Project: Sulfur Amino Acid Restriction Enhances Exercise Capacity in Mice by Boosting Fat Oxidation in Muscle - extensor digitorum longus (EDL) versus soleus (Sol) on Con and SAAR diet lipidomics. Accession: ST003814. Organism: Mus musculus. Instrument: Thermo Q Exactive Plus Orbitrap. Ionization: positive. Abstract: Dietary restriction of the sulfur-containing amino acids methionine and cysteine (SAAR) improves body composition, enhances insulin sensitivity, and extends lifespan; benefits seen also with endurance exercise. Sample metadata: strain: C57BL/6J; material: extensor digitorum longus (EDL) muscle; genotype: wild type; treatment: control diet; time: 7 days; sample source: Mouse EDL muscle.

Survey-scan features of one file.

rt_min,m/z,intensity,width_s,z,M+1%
12.23,724.729,4.2e5,8,1,47
12.23,710.713,3.7e5,8,1,49
12.23,496.414,3.6e5,8,1,49
12.25,764.543,1.4e6,8,1,44
12.25,608.465,9.4e5,10,1,40
12.25,558.473,5.3e5,10,-,-
12.25,486.357,5.2e5,11,-,-
12.25,353.305,4.7e5,10,-,-
12.25,747.517,4.4e5,7,-,-
12.25,576.506,3.5e5,15,-,-
12.28,570.473,1.9e6,10,1,39
12.28,544.457,6.5e5,10,-,-
12.28,516.426,5.4e5,10,-,-
12.28,354.373,5.3e5,10,-,-
12.28,769.498,3.5e5,10,-,-
12.30,327.253,2.3e6,10,1,18
12.30,730.681,2.1e6,10,1,45
12.30,744.697,1.9e6,13,1,48
12.30,700.489,1.1e6,11,1,43
12.30,493.350,8.1e5,11,-,-
12.30,809.543,5.1e5,10,1,49
12.30,458.384,4.6e5,13,-,-
12.30,802.702,3.3e5,11,1,60
12.32,702.648,1.2e6,11,1,41
12.32,461.398,1.1e6,10,1,31
12.32,715.645,1.1e6,11,1,39
12.32,414.411,8.9e5,14,1,25
12.32,537.879,7.8e5,13,-,-
12.32,518.420,7.0e5,15,1,30
12.32,528.477,7.0e5,41,1,38
12.32,800.522,6.9e5,13,1,63
12.32,547.508,5.7e5,15,1,37
12.32,828.515,4.8e5,10,1,43
12.32,405.372,4.8e5,80,-,-
12.32,910.544,4.2e5,10,1,60
12.32,675.623,3.6e5,8,-,-
12.32,814.499,3.4e5,8,-,-
12.35,419.315,2.4e6,52,-,-
12.35,429.372,2.0e6,53,-,-
12.35,465.477,1.2e6,8,1,35
12.35,639.581,1.1e6,10,-,-
12.35,716.521,1.1e6,21,1,43
12.35,750.504,1.1e6,11,1,45
12.35,640.586,8.3e5,11,1,36
12.35,393.336,8.0e5,10,1,22
12.35,505.352,5.9e5,7,-,-
12.35,439.462,5.8e5,8,-,-
12.35,540.477,5.6e5,49,1,44
12.35,674.287,5.2e5,8,3,148
12.35,691.314,4.8e5,8,-,-
12.35,419.388,4.5e5,74,-,-
12.35,284.294,3.6e5,11,-,-
12.35,409.346,3.2e5,70,-,-
12.37,477.466,2.9e6,11,1,38
12.37,531.475,9.4e5,8,1,37
12.37,526.519,6.9e5,10,1,33
12.37,431.388,5.6e5,81,1,30
12.37,453.477,5.2e5,10,-,-
12.37,442.388,4.6e5,11,-,-
12.37,576.571,3.9e5,11,-,-
12.37,579.535,3.5e5,14,-,-
12.37,596.561,3.4e5,21,-,-
12.39,463.378,1.8e6,10,1,28
12.39,605.299,1.0e6,8,1,34
12.39,509.493,8.0e5,10,1,37
12.39,491.482,6.8e5,13,1,40
12.39,610.576,6.4e5,13,1,40
12.39,608.597,4.1e5,13,1,42
12.39,498.451,4.0e5,20,-,-
12.39,550.555,3.3e5,13,1,47
12.42,752.522,1.7e6,13,1,48
12.42,753.722,6.0e5,7,-,-
12.42,723.540,5.4e5,13,1,51
12.42,362.305,4.1e5,8,-,-
12.42,860.745,3.5e5,41,1,59
12.44,578.587,2.3e6,8,1,38
12.44,410.339,1.2e6,11,1,30
12.44,834.527,8.4e5,21,1,46
12.44,501.464,8.4e5,11,1,31
12.44,447.430,5.7e5,8,-,-
12.44,451.450,5.5e5,14,1,35
12.44,802.736,5.2e5,10,-,-
12.44,470.410,4.2e5,7,-,-
12.44,446.408,3.7e5,14,-,-
12.44,561.535,3.7e5,8,-,-
12.46,489.477,2.8e6,8,1,36
12.46,566.550,2.0e6,15,1,35
12.46,839.554,1.8e6,10,1,45
12.46,838.558,1.4e6,10,-,-
12.46,433.415,1.4e6,8,1,33
12.46,566.587,1.4e6,10,1,39
12.46,552.571,1.3e6,10,1,46
12.46,636.628,1.1e6,14,1,26
12.46,549.524,1.1e6,15,1,39
12.46,884.543,1.0e6,15,1,59
12.46,524.540,9.5e5,10,1,28
12.46,648.629,6.7e5,14,1,41
12.46,516.477,6.2e5,41,1,42
12.46,844.509,5.4e5,10,1,39
12.46,822.527,5.4e5,15,1,47
12.46,468.477,4.6e5,17,1,36
12.46,866.832,4.5e5,6,1,78
12.46,790.559,4.1e5,14,1,56
12.49,622.613,9.4e5,14,1,43
12.49,530.493,6.5e5,29,1,33
12.49,650.645,5.5e5,13,1,47
12.49,835.559,4.8e5,8,1,43
12.49,623.503,3.9e5,13,1,46
12.49,544.509,3.2e5,39,-,-
12.51,980.645,2.0e6,10,1,67
12.51,826.537,6.7e5,11,1,61
12.51,383.351,3.8e5,10,-,-
12.51,495.513,3.6e5,10,-,-
12.51,849.574,3.2e5,10,-,-
12.53,445.367,1.3e6,18,1,32
12.56,542.493,5.5e5,60,-,-
12.56,354.372,4.7e5,10,-,-
12.58,663.639,9.5e5,14,1,50
12.58,551.503,9.2e5,10,1,28
12.58,740.543,6.3e5,10,-,-
12.58,721.585,3.9e5,8,1,48
12.60,747.680,1.2e6,43,-,-
12.60,824.519,7.6e5,11,1,51
12.60,950.634,4.8e5,11,1,72
12.60,781.758,3.6e5,46,-,-
12.60,791.706,3.3e5,43,-,-
12.63,865.569,8.3e5,10,1,42
12.63,428.373,5.5e5,11,-,-
12.63,711.540,3.5e5,8,-,-
12.65,764.537,9.8e5,10,1,46
12.65,472.399,9.1e5,14,1,27
12.65,682.459,8.1e5,10,1,49
12.65,939.595,6.9e5,10,1,56
12.65,665.433,6.3e5,10,1,46
12.65,738.521,5.8e5,11,1,52
12.65,752.537,5.8e5,14,1,51
12.65,676.303,5.0e5,10,-,-
12.65,584.524,3.7e5,28,1,42
12.65,710.490,3.1e5,10,-,-
12.67,647.422,1.6e6,14,1,45
12.67,383.330,1.2e6,31,1,27
12.67,423.361,8.7e5,20,1,34
12.67,461.398,7.8e5,10,1,30
12.67,624.592,5.1e5,34,1,37
12.67,777.524,4.7e5,21,-,-
12.67,763.595,3.6e5,10,-,-
12.67,705.588,3.5e5,15,1,71
12.70,353.341,8.5e5,11,1,22
12.70,741.550,5.5e5,14,-,-
12.70,728.665,4.0e5,13,1,56
12.72,782.712,1.2e6,14,1,59
12.72,790.537,1.1e6,13,1,53
12.72,818.734,9.5e5,45,1,65
12.72,770.713,8.8e5,14,1,52
12.72,506.362,7.8e5,10,1,36
12.72,790.703,6.2e5,43,-,-
12.72,412.342,3.8e5,10,-,-
12.72,793.548,3.6e5,10,1,53
12.72,748.683,3.6e5,43,-,-
12.74,749.532,2.7e6,10,1,46
12.74,411.361,2.5e6,11,1,27
12.74,746.676,2.5e6,43,-,-
12.74,443.388,2.4e6,49,1,33
12.74,771.514,1.5e6,10,1,39
12.74,431.351,1.1e6,10,1,26
12.74,492.404,6.2e5,39,1,29
12.74,518.456,3.2e5,8,-,-
12.77,681.427,2.3e6,10,1,47
12.77,780.531,1.8e6,6,1,52
12.77,522.597,1.8e6,10,1,37
12.77,768.532,1.3e6,8,1,59
12.77,754.518,1.2e6,7,1,48
12.77,802.737,9.1e5,11,1,67
12.77,798.543,7.4e5,8,1,55
12.77,671.608,7.3e5,11,1,50
12.77,726.485,6.5e5,8,1,50
12.77,782.548,5.6e5,17,1,54
12.77,777.496,4.1e5,7,-,-
12.77,772.729,3.5e5,13,1,53
12.77,785.732,3.4e5,20,-,-
12.77,866.590,3.2e5,11,1,61
12.77,794.568,3.2e5,10,1,48
12.77,399.361,3.1e5,52,-,-
12.79,374.305,1.1e6,8,1,26
12.79,395.388,8.6e5,35,1,27
12.79,445.403,8.2e5,67,-,-
12.79,561.560,5.5e5,10,1,41
12.79,768.754,5.0e5,45,1,63
12.79,433.331,4.8e5,17,1,29
12.81,665.596,7.7e5,32,-,-
12.81,933.546,6.7e5,7,1,50
12.81,717.613,5.5e5,70,-,-
12.81,822.564,5.0e5,11,-,-
12.81,413.362,4.9e5,8,-,-
12.81,742.480,4.6e5,8,1,52
12.81,674.287,4.5e5,7,-,-
12.84,742.537,1.7e6,17,1,42
12.84,911.564,1.5e6,10,1,56
12.84,651.534,1.3e6,11,1,41
12.84,909.546,8.2e5,11,1,45
